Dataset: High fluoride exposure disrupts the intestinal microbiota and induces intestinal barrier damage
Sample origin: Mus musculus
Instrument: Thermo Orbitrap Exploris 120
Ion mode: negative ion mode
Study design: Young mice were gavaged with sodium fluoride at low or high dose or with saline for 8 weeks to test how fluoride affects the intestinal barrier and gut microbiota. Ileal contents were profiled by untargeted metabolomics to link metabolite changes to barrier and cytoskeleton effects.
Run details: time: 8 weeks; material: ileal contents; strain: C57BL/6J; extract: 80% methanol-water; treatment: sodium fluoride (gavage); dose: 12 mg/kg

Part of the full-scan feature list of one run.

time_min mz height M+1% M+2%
0.02 88.9878 2.3e6 - -
0.23 146.9383 1.8e6 - -
0.32 146.9383 1.7e6 - -
0.38 146.9383 1.8e6 - -
0.43 89.0243 3.2e6 - -
0.47 88.9878 2.6e6 - -
0.47 146.9383 1.8e6 - -
0.50 294.8790 5.3e5 17 46
0.50 170.8328 9.5e5 6 80
0.50 168.8358 6.1e5 - -
0.51 304.9081 2.6e6 18 -
0.51 148.9494 9.7e5 14 43
0.51 88.9878 2.1e6 - -
0.52 275.9054 6.4e5 - -
0.52 160.9757 3.1e6 5 -
0.52 500.9185 1.3e6 - -
0.52 502.9167 9.6e5 44 23
0.52 501.9197 9.0e5 - -
0.52 434.8665 8.3e5 20 34
0.52 306.9068 6.7e5 26 54
0.52 312.9023 5.5e5 18 74
0.52 472.9234 5.3e5 - -
0.52 376.9092 4.4e5 39 72
0.53 387.9392 2.8e6 - -
0.53 516.8961 2.7e6 51 50
0.53 388.9355 2.7e6 34 15
0.53 262.9294 1.8e6 28 56
0.53 320.8855 7.1e5 - -
0.53 244.9634 5.4e5 - -
0.53 392.8865 5.0e5 28 61
0.53 602.8817 4.1e5 - -
0.53 618.8578 4.0e5 57 69
0.53 604.8801 3.8e5 42 -
0.53 418.8922 3.0e6 21 23
0.53 532.8733 1.9e6 33 36
0.53 130.9833 1.1e6 - -
0.53 278.9068 9.3e5 15 43
0.53 548.8488 6.7e5 29 34
0.53 292.9285 4.0e5 - -
0.54 304.9133 2.6e6 - -
0.54 616.9959 9.9e5 57 59
0.54 632.9730 8.3e5 - -
0.54 289.9485 7.4e5 - -
0.54 601.0178 5.0e5 - -
0.54 276.9524 4.7e5 - -
0.54 603.0169 4.3e5 - -
0.54 175.9682 4.0e5 - -
0.54 602.0199 3.9e5 - -
0.54 389.0353 2.9e6 25 15
0.54 275.0554 2.6e6 12 -
0.54 503.0157 2.6e6 36 30
0.54 487.0381 1.7e6 51 51
0.54 518.9929 1.1e6 23 -
0.54 146.9608 9.9e5 - -
0.54 405.0126 8.8e5 - -
0.54 359.1775 7.1e5 - -
0.54 202.1192 5.5e5 - -
0.54 473.1577 5.4e5 - -
0.54 178.9485 4.2e5 - -
0.54 619.0925 3.8e5 - -
0.55 340.9452 2.5e6 29 31
0.55 441.0452 1.6e6 - -
0.55 470.9030 1.1e6 - -
0.55 222.0367 1.1e6 - -
0.55 268.0419 9.1e5 - -
0.55 284.0194 8.6e5 - -
0.55 571.0030 8.3e5 - -
0.55 291.0278 7.7e5 - -
0.55 486.8803 6.0e5 - -
0.55 382.0216 5.7e5 - -
0.55 473.0005 5.4e5 - -
0.55 290.0226 4.7e5 - -
0.55 216.9367 4.2e5 - -
0.55 356.9227 2.8e6 20 13
0.55 408.9325 2.6e6 - -
0.55 424.9098 2.3e6 - -
0.55 411.0296 1.8e6 - -
0.55 343.0423 1.5e6 - -
0.55 336.0288 1.4e6 - -
0.55 436.1258 7.6e5 - -
0.55 440.8861 7.1e5 - -
0.55 352.0062 6.7e5 - -
0.55 372.8999 6.0e5 - -
0.55 495.1522 4.1e5 - -
0.55 463.0396 3.1e6 25 16
0.55 395.0523 2.7e6 23 16
0.55 531.0272 2.1e6 25 -
0.55 479.0161 1.7e6 15 -
0.55 492.8971 1.3e6 - -
0.55 476.9200 1.1e6 - -
0.55 560.8844 1.1e6 - -
0.55 472.0038 7.7e5 - -
0.55 628.8711 7.7e5 - -
0.55 404.0164 7.5e5 - -
0.55 544.9074 7.3e5 - -
0.55 508.8733 5.8e5 - -
0.55 419.9934 4.0e5 - -
0.55 358.0104 3.9e5 - -
0.55 608.9742 3.8e5 - -
0.56 281.0723 1.9e6 - -
0.56 599.0144 1.8e6 34 -
0.56 547.0035 1.6e6 - -
0.56 667.0016 1.5e6 36 -
0.56 614.9905 1.3e6 - -
0.56 734.9885 9.9e5 - -
0.56 326.9029 7.6e5 - -
0.56 802.9758 6.9e5 - -
0.56 306.9181 5.6e5 - -
0.56 102.9565 5.4e5 - -
0.56 696.8581 5.3e5 - -
0.56 539.9914 5.1e5 - -
0.56 576.8605 5.0e5 - -
0.56 712.8342 4.3e5 - -
0.56 562.9817 4.2e5 - -
0.56 487.9808 3.9e5 - -
0.56 498.9145 3.2e6 25 -
0.56 514.8908 3.2e6 12 10
0.56 553.0214 3.1e6 16 -
0.56 582.8778 2.9e6 15 13
0.56 566.9019 2.7e6 24 20
0.56 349.0593 2.3e6 10 -
0.56 650.8647 2.1e6 16 18
0.56 718.8520 1.7e6 - -
0.56 634.8892 1.6e6 25 22
0.56 682.9775 1.3e6 - -
0.56 394.8901 1.3e6 - -
0.56 750.9643 1.1e6 - -
0.56 462.8778 9.9e5 - -
0.56 702.8766 9.7e5 32 -
0.56 818.9516 9.0e5 - -
0.56 854.8263 7.2e5 - -
0.56 886.9383 7.0e5 - -
0.56 770.8639 6.4e5 - -
0.56 766.9395 6.3e5 - -
0.56 698.9536 5.8e5 - -
0.56 630.9677 5.5e5 - -
0.56 870.9646 4.5e5 - -
0.56 954.9276 4.4e5 - -
0.56 662.0857 4.1e5 - -
0.57 417.0468 3.1e6 12 -
0.57 688.9960 2.9e6 21 -
0.57 824.9700 1.5e6 - -
0.57 530.8655 1.3e6 - -
0.57 786.8391 1.2e6 - -
0.57 666.8394 1.1e6 - -
0.57 734.8265 1.0e6 - -
0.57 802.8133 7.8e5 - -
0.57 729.8482 6.4e5 - -
0.57 833.9344 5.5e5 - -
0.57 870.7991 5.2e5 - -
0.57 915.8728 5.2e5 - -
0.57 834.9263 5.0e5 - -
0.57 653.8736 4.5e5 - -
0.57 960.9455 4.3e5 - -
0.57 813.8921 4.2e5 - -
0.57 902.9137 4.1e5 - -
0.57 750.8018 4.0e5 - -
0.57 687.8672 3.8e5 - -
0.57 493.9985 2.4e6 - -
0.57 756.9830 2.2e6 20 -
0.57 568.9955 2.0e6 - -
0.57 840.9444 1.8e6 21 -
0.57 908.9321 1.3e6 27 -
0.57 860.8453 1.3e6 - -
0.57 598.8527 1.1e6 - -
0.57 892.9572 9.0e5 - -
0.57 782.9081 8.5e5 - -
0.57 748.9134 8.2e5 - -
0.57 714.9213 7.3e5 - -
0.57 850.8965 7.3e5 - -
0.57 960.8646 5.9e5 - -
0.57 763.8417 5.6e5 - -
0.57 821.8798 5.1e5 - -
0.57 690.8764 5.0e5 - -
0.57 805.8213 4.8e5 - -
0.57 755.8543 4.8e5 - -
0.57 918.8853 4.7e5 - -
0.57 831.8289 4.1e5 - -
0.57 706.9330 4.1e5 - -
0.57 661.8633 3.9e5 - -
0.58 426.0109 3.1e6 13 -
0.58 876.8186 3.0e6 18 11
0.58 213.0852 2.5e6 - -
0.58 704.9700 2.5e6 22 -
0.58 636.9826 2.5e6 22 -
0.58 792.8576 2.4e6 - -
0.58 772.9572 2.4e6 15 -
0.58 561.9858 2.1e6 - -
0.58 706.8513 2.1e6 - -
0.58 501.0081 1.9e6 - -
0.58 629.9730 1.6e6 - -
0.58 698.8641 1.6e6 - -
0.58 944.8064 1.5e6 - -
0.58 766.8510 1.3e6 - -
0.58 732.8575 1.2e6 48 -
0.58 850.8123 1.1e6 - -
0.58 630.8769 1.0e6 - -
0.58 824.8871 9.3e5 - -
0.58 652.9563 9.2e5 - -
0.58 765.9463 8.7e5 - -
